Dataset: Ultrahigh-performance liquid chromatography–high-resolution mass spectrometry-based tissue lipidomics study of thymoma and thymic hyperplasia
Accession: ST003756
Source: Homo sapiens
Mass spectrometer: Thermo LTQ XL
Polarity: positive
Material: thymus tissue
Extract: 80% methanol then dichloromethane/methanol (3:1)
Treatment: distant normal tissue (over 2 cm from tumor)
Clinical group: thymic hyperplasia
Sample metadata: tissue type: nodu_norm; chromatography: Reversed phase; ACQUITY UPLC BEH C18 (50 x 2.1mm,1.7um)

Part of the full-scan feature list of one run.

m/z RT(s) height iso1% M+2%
323.175 198 2.8e3 - -
429.391 199 7.9e3 29 -
429.432 199 3.0e3 - -
384.324 199 3.0e3 - -
102.125 201 8.1e3 - -
131.118 201 4.8e3 - -
424.487 201 3.4e3 - -
384.360 202 7.9e3 - -
384.333 202 6.8e3 - -
429.419 203 7.9e3 - -
119.089 203 3.6e3 - -
142.026 204 4.1e3 - -
556.529 206 1.6e4 39 -
267.983 206 1.4e4 - -
368.388 206 8.6e3 28 -
429.418 207 8.3e3 - -
200.164 207 4.7e3 - -
168.123 207 4.5e3 - -
256.176 207 4.5e3 - -
314.269 207 2.7e3 - -
384.335 210 8.6e3 36 -
429.395 210 7.8e3 - -
384.335 211 7.0e3 - -
123.091 211 5.7e3 - -
130.086 214 7.8e3 - -
195.123 216 6.6e3 - -
726.530 217 2.8e3 - -
126.055 218 5.8e3 - -
384.315 221 3.2e3 - -
158.118 224 3.0e3 - -
236.113 225 4.2e3 - -
442.352 225 2.9e3 - -
196.154 227 2.8e3 - -
200.168 227 2.6e3 - -
473.397 229 2.7e3 - -
448.390 230 9.4e3 25 -
429.373 230 6.1e3 31 -
429.377 231 5.8e3 - -
338.328 231 4.6e3 - -
307.055 231 3.8e3 - -
338.321 231 2.9e3 - -
492.439 231 2.7e3 - -
178.159 233 3.3e3 - -
428.337 233 3.0e3 - -
141.138 233 2.8e3 - -
429.420 237 8.4e3 20 -
384.364 237 5.0e3 - -
800.653 239 2.6e3 - -
200.162 240 4.7e3 - -
452.384 242 1.0e4 31 -
125.986 243 3.4e4 - -
152.071 243 4.3e3 - -
821.841 244 3.1e3 - -
200.165 245 5.6e3 - -
512.462 246 3.7e3 - -
414.348 246 3.3e3 41 -
384.334 247 1.1e4 34 -
513.519 247 7.3e3 - -
385.360 247 5.1e3 - -
513.485 247 4.2e3 - -
366.373 247 3.3e3 - -
198.295 248 7.1e3 - -
368.352 248 4.1e3 - -
111.055 248 4.0e3 - -
200.164 249 5.8e3 - -
141.138 249 2.9e3 - -
966.222 249 2.7e3 - -
151.096 251 3.8e3 - -
265.196 251 3.6e3 - -
273.494 251 3.1e3 - -
198.292 252 8.6e3 - -
384.325 252 4.1e3 - -
385.360 252 3.9e3 - -
429.417 254 1.2e4 - -
429.392 254 8.6e3 34 -
144.102 254 7.9e3 - -
113.071 254 4.8e3 - -
270.207 254 3.6e3 - -
128.070 254 3.1e3 - -
800.640 254 3.0e3 - -
548.407 254 3.0e3 - -
312.362 254 3.0e3 - -
368.425 255 8.1e3 - -
384.337 256 1.4e4 23 -
485.466 258 7.9e3 40 -
429.439 259 4.5e3 - -
225.149 260 8.3e3 - -
817.209 260 3.5e3 - -
465.144 260 2.8e3 - -
804.552 260 2.8e3 - -
114.110 260 2.6e3 - -
185.165 262 3.7e3 - -
124.039 262 3.3e3 - -
698.498 263 1.1e4 39 -
670.466 263 7.9e3 45 -
200.167 263 5.2e3 - -
384.369 263 4.9e3 - -
147.055 263 2.9e3 - -
384.381 263 2.7e3 - -
114.091 264 1.3e4 - -
966.235 264 2.7e3 - -
200.165 266 5.7e3 - -
339.332 266 3.9e3 - -
213.005 266 2.8e3 - -
157.134 267 1.2e4 - -
161.071 267 4.9e3 - -
429.444 267 3.3e3 - -
338.332 268 5.7e3 - -
236.113 268 4.1e3 - -
385.338 268 4.0e3 - -
496.508 268 3.4e3 - -
436.349 268 3.0e3 - -
385.363 268 2.7e3 - -
463.151 269 5.1e3 - -
726.530 269 4.9e3 50 -
384.313 269 2.7e3 - -
464.518 269 2.6e3 - -
516.424 271 1.1e4 30 -
544.456 271 1.1e4 30 -
402.349 272 1.8e4 20 -
429.432 273 6.5e3 - -
384.384 273 3.2e3 - -
462.393 273 2.8e3 - -
151.061 273 2.6e3 - -
457.436 274 3.8e4 - -
200.169 274 2.7e3 - -
504.382 275 3.0e3 - -
384.356 276 1.4e4 - -
182.165 276 1.1e4 - -
429.393 276 1.1e4 - -
427.357 276 7.8e3 - -
430.420 276 3.7e3 - -
686.180 276 3.2e3 - -
161.107 276 2.7e3 - -
428.365 277 3.4e4 13 -
429.379 277 8.2e3 - -
195.123 277 6.4e3 - -
384.376 278 3.7e3 - -
676.546 278 3.0e3 - -
443.351 278 2.8e3 - -
447.382 279 4.3e3 - -
124.039 279 3.0e3 - -
675.542 281 5.9e3 - -
416.373 281 3.0e3 - -
452.518 282 1.8e4 25 -
429.395 282 9.9e3 25 -
198.291 282 7.0e3 - -
429.447 282 3.9e3 - -
338.321 282 3.6e3 - -
385.342 282 3.0e3 - -
141.138 282 2.7e3 - -
429.365 283 3.3e3 - -
198.294 284 6.9e3 - -
429.423 286 6.2e3 - -
174.128 286 5.9e3 - -
702.561 287 7.0e3 - -
200.162 287 5.5e3 - -
384.328 287 2.9e3 - -
430.380 288 3.3e3 - -
526.518 288 3.1e3 - -
584.561 289 2.0e4 34 -
144.138 289 2.8e3 - -
429.441 289 2.6e3 - -
437.344 290 1.0e4 - -
429.434 290 5.0e3 - -
754.535 290 4.2e3 - -
133.105 290 2.8e3 - -
184.181 291 3.7e3 - -
139.123 293 1.6e4 - -
118.122 293 3.0e3 - -
494.431 293 2.7e3 - -
921.620 293 2.7e3 - -
890.247 294 2.7e3 - -
383.399 296 6.3e3 40 -
429.396 297 1.2e4 - -
141.113 297 4.3e3 - -
385.360 297 2.9e3 - -
218.139 298 7.0e3 - -
136.062 299 2.8e3 - -
936.628 299 2.8e3 - -
800.653 299 2.7e3 - -
413.265 301 3.5e3 - -
429.446 301 3.4e3 - -
830.568 302 1.3e4 57 -
701.558 303 1.8e4 37 -
429.366 303 3.4e3 - -
782.562 303 2.6e3 - -
488.393 304 3.7e3 - -
265.144 304 2.6e3 - -
198.296 305 1.1e4 - -
339.336 305 3.3e3 - -
384.360 306 1.9e4 25 -
105.042 306 8.5e3 - -
231.971 306 7.6e3 - -
789.668 306 5.0e3 - -
274.018 306 4.9e3 - -
312.017 306 4.3e3 - -
139.050 306 3.9e3 - -
352.321 306 3.1e3 - -
159.149 306 3.1e3 - -
198.214 306 2.6e3 - -
384.356 307 2.6e4 18 -
355.369 307 2.4e4 14 -
412.378 307 2.3e4 20 -
384.338 307 1.9e4 - -
434.323 307 1.4e4 - -
336.326 307 1.2e4 20 -
259.966 307 1.2e4 - -
356.352 307 9.2e3 24 -
356.316 307 8.6e3 - -
224.957 307 8.1e3 - -
360.324 307 7.7e3 - -
428.336 307 6.9e3 31 -
384.323 307 6.8e3 41 -
283.019 307 6.7e3 - -
384.369 307 6.0e3 - -
125.071 307 5.5e3 - -
383.335 307 4.9e3 - -
194.060 307 4.7e3 - -
487.039 307 4.6e3 - -
514.367 307 4.5e3 - -
340.357 307 4.3e3 - -
172.064 307 4.2e3 - -
334.908 307 3.9e3 - -
229.675 307 3.7e3 - -
301.126 307 3.2e3 - -
379.355 307 3.0e3 - -
258.041 307 2.9e3 - -
434.911 307 2.8e3 - -
128.070 307 2.7e3 - -
103.123 308 3.9e4 - -
384.365 308 1.3e4 - -
767.686 308 1.2e4 51 -
224.957 308 8.6e3 - -
384.934 308 8.1e3 - -
721.680 308 6.9e3 57 -
409.017 308 6.1e3 - -
384.382 308 6.0e3 - -
287.074 308 4.7e3 - -
286.927 308 4.5e3 - -
272.938 308 4.5e3 - -
193.974 308 4.4e3 - -
406.917 308 4.1e3 - -
366.373 308 3.9e3 - -
243.989 308 3.7e3 - -
385.336 308 3.6e3 - -
678.696 308 3.2e3 - -
295.004 308 3.0e3 - -
439.349 308 2.9e3 - -
588.288 308 2.6e3 - -
404.313 308 2.6e3 - -
433.367 309 2.0e4 21 -
384.334 309 1.4e4 41 -
116.107 309 8.6e3 - -
200.160 309 7.6e3 - -
221.060 309 5.5e3 - -
161.071 309 4.4e3 - -
113.071 309 3.4e3 - -
513.509 309 3.4e3 - -
176.107 309 3.3e3 - -
161.107 309 3.2e3 - -
464.372 309 3.1e3 - -
746.510 309 2.9e3 - -
156.150 309 2.8e3 - -
384.313 309 2.8e3 - -
393.291 309 2.8e3 - -
735.653 309 2.7e3 - -
312.930 309 2.7e3 - -
431.352 310 3.9e4 19 -
198.293 310 1.1e4 - -
238.095 310 8.6e3 - -
384.325 310 8.4e3 - -
134.987 310 8.1e3 - -
324.217 310 7.9e3 22 -
384.373 310 7.9e3 - -
213.005 310 3.6e3 - -
966.256 310 3.5e3 - -
278.997 310 3.3e3 - -
500.424 310 3.3e3 - -
384.400 310 3.0e3 - -
449.362 310 2.6e3 - -
384.336 311 2.2e4 26 -
476.409 311 1.3e4 35 -
415.357 311 4.8e3 - -
385.366 311 4.0e3 - -
346.906 311 3.5e3 - -
387.357 311 3.2e3 - -
790.671 311 2.9e3 - -
454.319 311 2.7e3 - -
438.346 312 7.8e3 - -
200.161 312 7.8e3 - -
273.494 312 4.6e3 - -
788.521 312 4.1e3 - -
800.639 312 3.8e3 - -
618.407 312 2.9e3 - -
703.706 312 2.8e3 - -
677.692 313 4.9e3 - -
651.566 313 3.8e3 - -
356.940 313 3.0e3 - -
572.441 313 2.6e3 - -
141.113 314 4.7e3 - -
166.086 314 3.4e3 - -
294.982 314 3.1e3 - -
115.086 314 3.0e3 - -
584.560 315 3.0e4 32 -
494.564 316 7.4e3 28 -
160.181 316 4.6e3 - -
429.435 316 4.5e3 - -
102.130 316 4.1e3 - -
339.329 316 3.1e3 - -
144.982 316 3.0e3 - -
750.561 317 5.5e3 - -
200.165 318 4.6e3 - -
384.379 318 2.9e3 - -
876.558 318 2.6e3 - -
384.331 319 9.3e3 - -
689.558 321 2.8e4 34 7
806.593 321 4.2e3 - -
966.245 321 2.9e3 - -
333.334 321 2.8e3 - -
151.061 321 2.8e3 - -
385.366 321 2.7e3 - -
618.399 321 2.7e3 - -
296.186 321 2.7e3 - -
340.357 321 2.6e3 - -
430.419 322 3.4e3 - -
384.385 322 3.1e3 - -
849.873 323 1.5e4 60 19
902.573 323 3.1e3 84 -
429.365 324 3.0e3 - -
118.122 324 3.0e3 - -
429.392 325 1.0e4 - -
731.552 325 3.0e3 - -
385.341 326 4.8e3 - -
766.556 326 3.8e3 37 -
338.319 326 2.6e3 - -
546.486 327 5.6e3 - -
386.377 328 6.9e3 - -
660.639 328 3.9e3 - -
339.334 328 3.7e3 - -
966.273 328 3.0e3 - -
804.551 328 3.0e3 - -
458.403 328 2.9e3 - -
785.577 329 7.4e3 - -
453.387 329 2.6e3 - -
781.567 330 5.6e3 - -
145.017 330 3.5e3 - -
102.126 331 1.1e4 - -
200.162 331 6.5e3 - -
782.540 331 5.7e3 49 -
782.605 331 5.2e3 - -
429.454 331 5.1e3 - -
413.266 331 3.9e3 - -
273.494 331 3.7e3 - -
100.075 331 3.1e3 - -
724.505 331 3.0e3 - -
783.539 331 2.7e3 - -
764.521 332 1.6e4 46 14
429.435 332 2.9e3 - -
768.552 333 5.7e3 - -
734.577 333 3.1e3 - -
832.583 334 1.2e4 64 18
429.448 334 5.3e3 - -
566.550 334 4.1e3 - -
146.117 334 3.5e3 - -
384.338 336 1.2e4 - -
272.222 336 4.6e3 - -
652.448 336 2.7e3 - -
730.547 336 2.6e3 - -
178.037 337 4.7e3 - -
144.102 337 2.7e3 - -
486.470 337 2.7e3 - -
738.505 338 2.8e3 - -
719.568 340 3.6e3 - -
751.564 340 3.1e3 - -
152.071 341 4.1e3 - -
540.157 341 3.4e3 - -
471.414 341 3.4e3 - -
200.166 341 3.0e3 - -
680.488 341 2.6e3 - -
494.492 342 3.7e3 - -
144.081 342 2.6e3 - -
429.418 343 1.2e4 - -
172.133 343 5.6e3 - -
117.138 343 3.7e3 - -
430.390 344 7.3e3 - -
429.433 344 6.5e3 - -
586.437 344 4.3e3 - -
268.076 344 4.2e3 - -
631.495 345 5.1e3 - -
338.333 345 5.0e3 - -
384.372 345 4.1e3 - -
279.094 345 3.5e3 - -
196.154 345 3.4e3 - -
160.181 345 2.9e3 - -
144.982 345 2.8e3 - -
452.361 346 6.2e3 - -
463.377 346 5.9e3 - -
489.427 346 2.6e3 - -
385.339 347 3.1e3 - -
